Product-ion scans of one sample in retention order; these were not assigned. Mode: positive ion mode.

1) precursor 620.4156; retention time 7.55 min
m/z: 117.097,175.137,233.176,331.958,351.965,393.971,413.980,415.976,455.987,457.986,475.994,477.989,478.990,520.271,540.007,541.011,558.021,591.395
Abund: 19,11,9,16,10,21,10,9,10,7,21,40,7,8,100,15,47,11

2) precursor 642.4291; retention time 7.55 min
m/z: 108.090,117.096,157.125,175.137,255.160,369.177,391.199,469.351,542.254,606.394,613.408
Abund: 42,100,37,59,40,37,37,39,97,40,38

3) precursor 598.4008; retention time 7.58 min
m/z: 87.051,99.087,103.045,108.091,117.095,157.127,175.137,208.071,233.175,319.247,337.255,462.268,463.270,477.272,480.280,562.377,569.379,569.882
Abund: 60,38,36,23,75,36,96,23,34,25,61,100,29,25,28,29,56,39

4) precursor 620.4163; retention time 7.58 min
m/z: 117.094,165.093,233.176,287.950,289.948,331.955,351.962,393.971,413.980,415.974,455.989,457.990,475.997,477.992,484.258,540.007,541.008,558.017
Abund: 14,38,8,8,8,11,11,24,18,23,15,8,15,39,10,100,13,41

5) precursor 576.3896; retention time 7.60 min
m/z: 87.051,99.086,108.088,115.080,117.096,121.106,157.127,166.131,175.139,176.137,184.078,276.068,433.237,491.294,547.375,547.870,574.397
Abund: 46,24,55,30,72,33,68,28,75,29,23,100,22,26,48,24,30

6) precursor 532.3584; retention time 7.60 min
m/z: 131.074,389.253,496.335,496.831,497.344,529.369
Abund: 16,9,100,57,20,9

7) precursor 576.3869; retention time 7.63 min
m/z: 115.080,117.094,161.084,175.138,276.065,313.202,375.197,547.356,573.380
Abund: 50,60,61,65,100,48,63,97,66

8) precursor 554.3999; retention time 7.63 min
m/z: 87.049,175.138,518.337,525.851
Abund: 100,67,49,54

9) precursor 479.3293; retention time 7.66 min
m/z: 109.104,165.095,187.042,327.193,395.256,396.266,461.303
Abund: 9,30,12,17,100,19,11

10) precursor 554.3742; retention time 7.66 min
m/z: 108.091,117.096,145.089,175.134,313.279,447.266,525.347,525.855
Abund: 62,88,53,47,100,59,68,67

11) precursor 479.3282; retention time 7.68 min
m/z: 135.120,165.096,191.109,231.143,308.333,327.196,328.210,395.260,396.263,461.303
Abund: 14,47,13,17,15,100,14,51,22,13

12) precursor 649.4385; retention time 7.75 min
m/z: 87.048,108.086,117.096,175.137,233.177,321.242,367.272,405.214,613.900,620.408,621.418,647.416,647.462
Abund: 49,41,86,100,73,38,26,27,46,37,29,25,46

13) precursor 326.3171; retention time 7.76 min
m/z: 62.066,67.059,69.076,81.075,83.091,93.074,95.090,97.106,107.090,109.105,121.105,135.121,149.136,247.246,265.256,308.297,309.282,310.288
Abund: 12,9,11,19,21,17,39,22,18,19,35,34,14,9,10,100,63,10

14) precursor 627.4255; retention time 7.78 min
m/z: 87.049,103.038,108.090,115.080,117.095,157.127,175.138,233.178,291.220,303.145,331.212,348.288,477.264,591.408,598.396,598.904,624.034,625.038
Abund: 42,19,54,19,100,41,58,39,17,19,18,23,21,18,33,29,44,19

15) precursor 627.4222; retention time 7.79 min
m/z: 87.050,103.044,108.089,117.096,118.099,157.126,175.138,233.177,303.143,313.205,361.184,419.225,477.268,535.303,598.399,598.901,624.031,625.025
Abund: 44,22,25,100,35,35,54,25,31,20,21,33,21,21,32,50,74,20

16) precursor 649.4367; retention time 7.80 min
m/z: 87.047,103.045,117.095,133.091,157.125,175.135,389.257,471.381,472.382,579.332,620.393,620.915,647.355,647.444
Abund: 21,18,66,18,25,29,21,100,53,17,23,25,17,45

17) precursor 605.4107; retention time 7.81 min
m/z: 87.048,97.105,99.085,103.041,108.090,115.080,117.095,165.095,166.097,175.137,233.175,317.164,375.199,431.389,491.284,576.386,576.880,603.413
Abund: 8,5,7,5,6,5,14,100,6,8,5,4,5,13,5,7,4,3

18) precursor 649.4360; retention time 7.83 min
m/z: 131.075,157.129,175.136,471.378,472.388,620.413,620.919,646.471,647.422
Abund: 36,36,42,100,27,49,34,44,52

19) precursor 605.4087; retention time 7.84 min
m/z: 99.085,103.042,115.079,117.095,157.129,165.094,166.100,175.138,255.159,375.199,389.251,433.242,486.273,549.325,576.387,576.886,602.391,603.414
Abund: 13,19,15,31,21,100,17,34,13,20,15,21,15,16,27,22,14,21

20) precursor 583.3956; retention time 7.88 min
m/z: 87.049,145.087,175.104,233.176,255.162,447.256,554.376,554.874,555.382,563.343,563.379
Abund: 63,38,43,26,38,28,100,47,31,31,29

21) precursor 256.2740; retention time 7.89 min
m/z: 74.066,88.081,102.095,130.129,144.143
Abund: 29,55,100,41,34

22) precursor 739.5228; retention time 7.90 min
m/z: 86.102,116.075,117.096,120.085,233.169,261.161,263.142,264.145,346.277,364.288,459.360,460.365,461.367,477.371,478.369,624.437,737.487,737.987
Abund: 57,42,7,50,20,12,100,18,19,15,94,34,7,11,6,8,40,27

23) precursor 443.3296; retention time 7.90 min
m/z: 95.090,109.105,121.104,123.086,123.120,145.105,149.100,149.135,151.079,152.084,161.133,165.090,177.094,191.111,192.110,203.109,205.126,206.130
Abund: 6,6,6,7,5,5,19,4,100,17,6,5,12,43,6,5,16,5

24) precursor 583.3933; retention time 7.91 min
m/z: 99.086,117.060,117.092,149.104,389.246,447.262,554.375,554.876,555.384,563.343
Abund: 58,39,36,45,43,38,89,100,42,48

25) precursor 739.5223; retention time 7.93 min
m/z: 86.101,108.089,116.075,117.096,120.085,133.090,157.127,175.137,233.168,261.164,263.142,346.278,364.285,459.359,460.363,477.368,737.487,737.989
Abund: 31,5,22,11,24,6,7,8,9,9,41,10,10,37,11,8,100,90

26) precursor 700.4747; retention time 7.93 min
m/z: 87.048,99.084,108.091,115.081,117.096,131.078,133.092,137.111,175.136,233.177,391.200,664.438,671.456
Abund: 27,32,78,38,100,23,22,26,47,35,41,22,37

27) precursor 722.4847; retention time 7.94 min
m/z: 87.049,89.062,103.044,117.096,137.109,175.138,186.128,233.180,291.225,313.199,667.381,693.453
Abund: 21,23,24,100,22,59,36,23,20,22,26,27

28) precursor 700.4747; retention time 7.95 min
m/z: 87.050,103.044,108.090,115.078,117.096,131.074,133.091,157.109,157.125,175.136,184.079,389.254,391.199,447.300,449.245,671.448,672.459,681.421
Abund: 39,20,36,48,100,20,43,52,45,76,44,32,23,23,22,27,21,25

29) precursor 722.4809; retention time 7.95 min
m/z: 99.085,115.082,117.095,157.125,175.139,186.123,389.250,429.278,538.520,551.302,600.614
Abund: 77,38,100,79,50,41,71,49,42,43,35

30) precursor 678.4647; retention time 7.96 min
m/z: 87.050,99.085,103.044,108.091,115.081,117.095,137.112,157.126,175.135,207.127,233.173,371.245,521.295,642.925,649.431,649.658,650.432,675.420
Abund: 31,33,26,24,18,96,20,41,100,17,23,18,23,18,22,17,27,28

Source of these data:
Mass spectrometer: impact
Run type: pooled QC
Method: LC-MS C18 positive ESI, maXis Impact
